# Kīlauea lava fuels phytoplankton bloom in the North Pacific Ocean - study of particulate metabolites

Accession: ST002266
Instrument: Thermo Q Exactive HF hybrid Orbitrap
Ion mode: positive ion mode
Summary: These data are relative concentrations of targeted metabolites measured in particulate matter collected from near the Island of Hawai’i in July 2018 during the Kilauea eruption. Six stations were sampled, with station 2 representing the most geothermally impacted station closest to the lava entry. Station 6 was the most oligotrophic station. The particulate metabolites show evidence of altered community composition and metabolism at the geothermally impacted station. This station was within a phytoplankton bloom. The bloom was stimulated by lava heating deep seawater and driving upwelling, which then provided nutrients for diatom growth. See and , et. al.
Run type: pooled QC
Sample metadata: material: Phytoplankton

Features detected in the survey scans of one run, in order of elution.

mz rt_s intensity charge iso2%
481.2623 249 1.0e5 1 -
504.3381 249 8.0e4 1 -
182.0670 249 6.7e4 - -
279.1704 250 1.0e5 - -
94.5462 250 1.4e5 - -
188.5634 251 1.5e5 - -
99.0140 251 4.2e4 - -
111.5380 252 4.1e4 - -
233.9667 252 6.2e4 - -
320.7234 253 3.6e4 - -
373.2447 253 7.1e4 - -
156.9907 253 2.4e5 - -
490.2861 254 1.3e5 1 -
111.5378 254 4.4e4 - -
119.0855 254 3.7e4 - -
111.0206 254 5.9e5 - -
94.5460 254 1.3e5 - -
99.0141 254 5.0e4 - -
144.9935 254 7.4e4 - -
111.9847 255 1.2e5 - -
180.5742 255 3.7e4 - -
349.2235 255 2.1e5 1 -
144.5327 255 3.6e4 - -
405.1351 255 2.5e5 1 -
188.5634 255 1.9e5 - -
231.5669 255 9.8e4 - -
467.1058 255 6.5e4 - -
382.1562 255 4.7e4 - -
214.0639 255 3.6e4 - -
252.0802 256 2.4e5 2 -
382.1498 256 1.8e5 - -
377.1457 256 5.0e4 - -
181.1223 256 3.5e4 - -
174.9946 256 1.4e5 - -
192.0957 256 4.2e4 - -
153.0546 257 1.1e5 - -
102.0275 257 3.6e4 - -
158.0029 257 6.3e5 - -
156.9906 257 2.4e5 - -
99.0141 257 5.5e4 - -
160.0304 258 1.1e5 - -
111.5379 258 3.9e4 - -
157.0858 258 3.5e4 - -
162.9982 258 3.5e4 - -
120.0238 258 4.7e5 - -
144.5327 258 6.4e4 - -
145.4334 258 6.1e4 - -
119.0855 258 3.8e4 - -
504.2653 258 8.0e4 - -
158.9978 258 6.1e4 - -
111.5220 258 5.0e4 - -
189.9798 259 2.0e5 1 47
137.9876 259 4.5e5 - -
145.9792 259 4.1e5 - -
156.9907 259 2.4e5 - -
147.9773 259 1.8e5 - -
222.6048 259 7.9e4 - -
131.9619 259 4.7e4 - -
146.9654 259 4.3e4 - -
171.1015 259 3.5e4 - -
110.0604 259 3.6e4 - -
94.5462 260 1.3e5 - -
111.5379 260 4.9e4 - -
111.5216 260 4.8e4 - -
104.0307 260 3.5e5 - -
146.9930 260 6.5e4 - -
145.4338 260 4.6e4 - -
180.5742 260 3.5e4 - -
188.5634 261 1.8e5 - -
144.8903 261 7.6e4 - -
145.0732 261 4.4e4 - -
99.0138 261 4.2e4 - -
183.9886 261 5.4e4 - -
111.5222 261 5.6e4 - -
135.9923 261 3.8e4 - -
276.9334 261 3.6e4 - -
170.4693 262 8.9e4 - -
167.9820 263 4.4e4 - -
144.9957 263 3.7e4 - -
120.0238 263 3.9e5 - -
94.5462 263 1.4e5 - -
102.0412 264 4.4e4 - -
99.0140 265 4.1e4 - -
111.0206 266 5.6e5 - -
94.5467 266 1.3e5 - -
176.9916 266 5.5e4 - -
303.1641 267 2.4e5 2 -
589.3563 267 1.3e5 1 -
276.1231 267 6.0e4 - -
612.4320 267 5.8e4 - -
311.1502 267 3.6e4 - -
111.5222 267 6.1e4 - -
549.3637 267 4.5e4 - -
102.0421 267 3.5e4 - -
462.2729 267 8.1e4 - -
322.1860 269 5.5e4 - -
294.1547 269 5.5e4 - -
285.1308 269 4.5e4 - -
149.0234 269 2.8e5 - -
214.0639 269 3.7e4 - -
120.0238 270 4.0e5 - -
548.3646 270 4.7e4 - -
280.1756 270 3.7e4 - -
520.3333 270 8.4e5 1 4
156.9906 270 2.4e5 - -
503.3066 270 1.0e5 1 -
525.2887 270 7.2e4 - -
141.9835 270 6.7e4 - -
222.6051 270 5.3e4 - -
180.5746 270 3.7e4 - -
283.1653 271 5.2e4 - -
183.9881 271 4.5e4 - -
99.0141 271 4.1e4 - -
214.1154 272 3.5e4 - -
169.9773 272 6.0e5 - -
188.5635 272 2.4e5 - -
94.5462 272 1.4e5 - -
102.0276 272 4.6e4 - -
158.0029 272 6.1e5 - -
120.0238 273 4.1e5 - -
249.1537 273 1.7e5 1 -
232.1271 273 5.7e4 - -
274.0896 273 3.7e4 - -
216.0956 274 1.0e5 - -
534.3125 275 1.2e5 1 -
216.0962 275 1.0e5 - -
156.9907 276 2.5e5 - -
99.0141 276 4.0e4 - -
157.0860 276 3.6e4 - -
381.1375 276 7.8e4 - -
183.9885 277 5.5e4 - -
188.5634 278 1.9e5 - -
111.5221 278 5.9e4 - -
120.0238 278 3.8e5 - -
156.9907 278 2.5e5 - -
124.0433 278 1.4e5 - -
111.5380 280 4.5e4 - -
102.0276 280 4.3e4 - -
548.2918 280 5.3e4 - -
102.0410 280 4.8e4 - -
94.5460 280 1.4e5 - -
111.0206 281 6.1e5 - -
111.0920 281 1.2e5 - -
156.9906 281 2.4e5 - -
120.0238 281 3.9e5 - -
281.2224 282 4.3e4 - -
145.0001 282 3.5e4 - -
111.5222 282 6.5e4 - -
193.1020 282 5.7e4 - -
156.9907 283 2.4e5 - -
113.1076 284 5.9e4 - -
197.1173 285 1.0e5 - -
102.0275 285 4.7e4 - -
188.5634 286 2.0e5 - -
506.2995 286 1.0e5 - -
216.0964 286 8.7e4 - -
222.6052 286 5.5e4 - -
156.9906 287 2.4e5 - -
539.3794 287 1.3e5 1 -
547.3328 287 6.7e4 - -
564.3593 287 4.3e5 1 8
569.3146 287 3.7e4 - -
199.1328 288 4.0e4 - -
195.0877 288 3.7e4 - -
166.0801 288 2.1e5 1 -
99.0141 288 4.6e4 - -
94.5461 288 1.5e5 - -
95.0496 289 7.8e5 - -
120.0238 289 3.3e5 - -
111.0205 289 6.0e5 - -
229.1638 289 8.1e4 - -
303.1778 289 4.3e4 - -
214.0696 290 4.1e4 - -
578.3388 292 9.6e4 1 -
326.8399 292 3.9e4 - -
99.0140 292 3.8e4 - -
260.0014 292 2.0e5 - -
94.5463 292 1.6e5 - -
111.0206 293 5.9e5 - -
597.4213 293 4.0e5 1 6
102.0275 293 5.8e4 - -
144.9709 293 4.7e4 - -
99.0140 293 3.7e4 - -
619.4028 293 3.5e4 - -
120.0238 294 3.1e5 - -
156.9907 294 2.5e5 - -
144.0430 294 8.5e4 - -
318.1875 294 7.6e4 2 -
172.9963 294 4.0e4 - -
95.0496 294 7.8e5 - -
120.0239 295 3.3e5 - -
134.0902 295 2.0e5 - -
548.2720 295 2.0e5 1 -
279.2069 295 5.5e4 - -
188.5634 296 2.0e5 - -
183.1096 296 5.1e4 - -
222.6071 296 4.8e4 - -
293.6128 296 3.9e4 - -
212.1646 296 8.7e4 - -
112.0375 296 3.6e4 - -
